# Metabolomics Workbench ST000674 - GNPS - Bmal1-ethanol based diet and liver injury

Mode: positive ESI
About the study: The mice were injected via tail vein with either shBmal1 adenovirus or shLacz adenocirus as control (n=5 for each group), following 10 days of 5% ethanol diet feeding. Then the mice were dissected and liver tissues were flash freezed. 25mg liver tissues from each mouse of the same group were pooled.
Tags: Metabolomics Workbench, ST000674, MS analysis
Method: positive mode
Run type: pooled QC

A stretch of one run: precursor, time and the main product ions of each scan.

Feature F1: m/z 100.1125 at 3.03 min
	[53.042:3]
	[55.057:100]
	[58.066:3]
	[59.066:3]
	[83.088:77]
	[100.114:96]

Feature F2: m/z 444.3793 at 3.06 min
	[59.062:32]
	[199.070:3]
	[315.179:31]
	[323.211:4]
	[323.231:24]
	[324.235:100]
	[381.363:2]
	[381.386:4]
	[384.238:7]
	[384.261:34]
	[391.347:2]
	[399.258:31]
	[427.303:9]
	[427.334:7]
	[444.380:80]

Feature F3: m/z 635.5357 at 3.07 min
	[59.065:13]
	[329.242:30]
	[337.197:2]
	[337.211:3]
	[351.214:4]
	[355.217:37]
	[477.320:2]
	[599.308:4]
	[599.461:3]
	[617.452:8]
	[635.535:100]

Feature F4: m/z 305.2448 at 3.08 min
	[113.060:5]
	[114.065:14]
	[221.132:6]
	[288.159:15]
	[305.244:100]

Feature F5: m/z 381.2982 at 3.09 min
	[56.965:1]
	[59.057:1]
	[252.047:1]
	[260.964:1]
	[321.163:3]
	[323.226:29]
	[340.200:3]
	[346.195:1]
	[364.308:2]
	[381.297:100]

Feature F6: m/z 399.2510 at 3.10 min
	[57.070:2]
	[59.072:2]
	[101.096:3]
	[143.009:3]
	[153.020:3]
	[158.999:2]
	[170.999:1]
	[199.072:16]
	[229.076:2]
	[243.089:1]
	[299.148:7]
	[299.160:16]
	[310.305:3]
	[338.209:7]
	[341.191:2]
	[341.205:6]
	[381.333:8]
	[382.247:2]
	[399.256:100]

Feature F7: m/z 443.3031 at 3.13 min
	[309.211:13]
	[323.226:100]
	[341.234:3]
	[383.249:17]
	[383.283:3]

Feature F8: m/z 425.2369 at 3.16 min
	[80.947:26]
	[80.954:37]
	[323.232:71]
	[324.220:17]
	[324.236:14]
	[343.179:17]
	[343.201:31]
	[367.275:35]
	[367.293:11]
	[384.216:7]
	[425.239:100]

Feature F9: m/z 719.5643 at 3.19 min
	[184.074:12]
	[375.288:9]
	[375.321:7]
	[393.270:2]
	[413.272:9]
	[659.265:3]
	[659.294:3]
	[677.307:13]
	[719.562:100]

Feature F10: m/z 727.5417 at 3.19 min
	[309.210:15]
	[323.227:16]
	[383.250:7]
	[443.269:18]
	[607.500:21]
	[667.519:100]
	[727.544:9]

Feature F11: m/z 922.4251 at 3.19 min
	[521.141:8]
	[594.169:8]
	[638.159:70]
	[638.352:2]
	[656.141:3]
	[656.168:10]
	[667.513:2]
	[922.426:100]

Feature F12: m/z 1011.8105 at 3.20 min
	[309.212:5]
	[635.491:3]
	[653.498:4]
	[667.518:100]
	[727.538:10]
	[1011.811:80]

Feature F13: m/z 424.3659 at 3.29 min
	[69.078:3]
	[89.061:18]
	[96.993:2]
	[133.087:16]
	[151.097:4]
	[177.112:6]
	[184.077:5]
	[195.125:7]
	[222.123:5]
	[237.149:18]
	[239.150:100]
	[257.249:3]
	[265.144:5]
	[266.153:8]
	[282.144:2]
	[323.228:67]
	[325.281:9]
	[364.218:21]
	[365.141:3]
	[389.342:7]
	[406.255:3]
	[407.263:3]
	[407.336:51]

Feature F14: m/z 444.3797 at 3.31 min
	[59.064:43]
	[74.100:1]
	[88.114:2]
	[100.119:1]
	[132.138:3]
	[149.134:2]
	[185.117:2]
	[202.107:1]
	[299.166:5]
	[310.210:6]
	[311.299:5]
	[315.182:3]
	[323.224:12]
	[324.229:43]
	[342.237:3]
	[363.336:1]
	[381.361:3]
	[381.384:1]
	[383.250:3]
	[384.248:12]
	[385.210:2]
	[399.246:13]
	[409.366:11]
	[427.256:1]
	[427.272:5]
	[427.310:4]
	[427.338:5]
	[444.379:100]

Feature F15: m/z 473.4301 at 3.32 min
	[59.063:31]
	[88.078:5]
	[88.113:42]
	[301.147:3]
	[353.246:3]
	[413.266:100]
	[414.265:4]
	[415.258:3]
	[431.284:3]
	[441.331:3]

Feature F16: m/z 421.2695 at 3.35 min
	[81.075:3]
	[113.001:22]
	[146.974:3]
	[169.024:88]
	[256.959:4]
	[256.996:28]
	[257.007:11]
	[285.978:4]
	[295.996:8]
	[298.008:4]
	[301.001:14]
	[314.006:28]
	[321.145:22]
	[326.030:3]
	[326.041:26]
	[338.959:6]
	[344.049:8]
	[356.098:4]
	[361.051:4]
	[386.334:34]
	[403.212:9]
	[404.338:14]
	[421.270:100]

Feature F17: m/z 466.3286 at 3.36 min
	[74.099:2]
	[76.080:5]
	[169.020:1]
	[209.030:2]
	[223.068:7]
	[294.322:8]
	[343.014:17]
	[344.018:2]
	[431.094:20]
	[449.101:17]
	[449.121:10]
	[449.357:4]
	[466.334:100]

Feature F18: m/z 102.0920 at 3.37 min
	[58.069:6]
	[60.049:100]
	[60.084:11]
	[74.101:4]
	[102.094:80]

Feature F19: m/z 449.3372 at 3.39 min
	[59.064:63]
	[389.245:7]
	[449.338:100]

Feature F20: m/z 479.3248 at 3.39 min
	[59.063:21]
	[88.113:100]
	[89.117:18]
	[323.227:4]
	[479.327:62]

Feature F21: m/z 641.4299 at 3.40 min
	[203.142:4]
	[219.173:100]
	[361.230:4]
	[641.434:60]

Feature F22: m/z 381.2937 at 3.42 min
	[83.085:4]
	[172.945:6]
	[196.131:4]
	[200.973:8]
	[260.951:7]
	[260.969:2]
	[381.299:100]

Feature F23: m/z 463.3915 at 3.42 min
	[119.086:4]
	[139.080:3]
	[177.090:23]
	[179.067:5]
	[219.142:5]
	[361.266:7]
	[403.353:35]
	[409.346:5]
	[417.358:19]
	[417.386:10]
	[427.346:7]
	[427.364:5]
	[445.368:100]

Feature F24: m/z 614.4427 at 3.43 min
	[119.086:6]
	[119.092:2]
	[135.082:1]
	[151.118:1]
	[175.092:2]
	[185.157:2]
	[245.230:4]
	[263.230:2]
	[263.238:1]
	[281.248:24]
	[299.251:1]
	[299.258:6]
	[317.253:2]
	[317.265:12]
	[317.290:1]
	[429.222:11]
	[459.011:1]
	[489.052:3]
	[553.256:4]
	[554.259:14]
	[555.155:1]
	[561.489:6]
	[569.381:29]
	[579.466:3]
	[597.497:18]
	[614.440:100]

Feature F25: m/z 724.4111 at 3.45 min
	[88.113:100]
	[184.069:14]
	[581.278:6]
	[689.360:27]

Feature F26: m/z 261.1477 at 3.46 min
	[98.976:100]
	[140.002:37]
	[141.005:39]
	[141.036:29]
	[159.026:22]
	[159.049:13]
	[160.040:20]
	[219.085:21]

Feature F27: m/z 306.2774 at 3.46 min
	[69.038:3]
	[88.114:23]
	[88.120:8]
	[113.063:20]
	[183.987:7]
	[219.177:13]
	[229.110:5]
	[253.042:6]
	[288.155:9]
	[289.151:9]
	[306.282:100]

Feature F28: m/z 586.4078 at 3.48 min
	[102.125:4]
	[119.089:15]
	[135.117:6]
	[253.213:8]
	[273.265:4]
	[279.237:11]
	[289.249:2]
	[523.368:12]
	[568.428:6]
	[569.263:6]
	[569.326:34]
	[569.378:83]
	[586.411:100]

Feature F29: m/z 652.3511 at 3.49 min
	[88.115:41]
	[592.427:18]
	[652.356:100]

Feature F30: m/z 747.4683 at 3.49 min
	[177.102:10]
	[276.090:9]
	[506.195:50]
	[506.218:25]
	[562.246:56]
	[600.301:14]
	[616.158:64]
	[618.317:82]
	[618.346:55]
	[674.346:19]
	[674.373:38]
	[674.403:72]
	[703.463:39]
	[730.441:100]
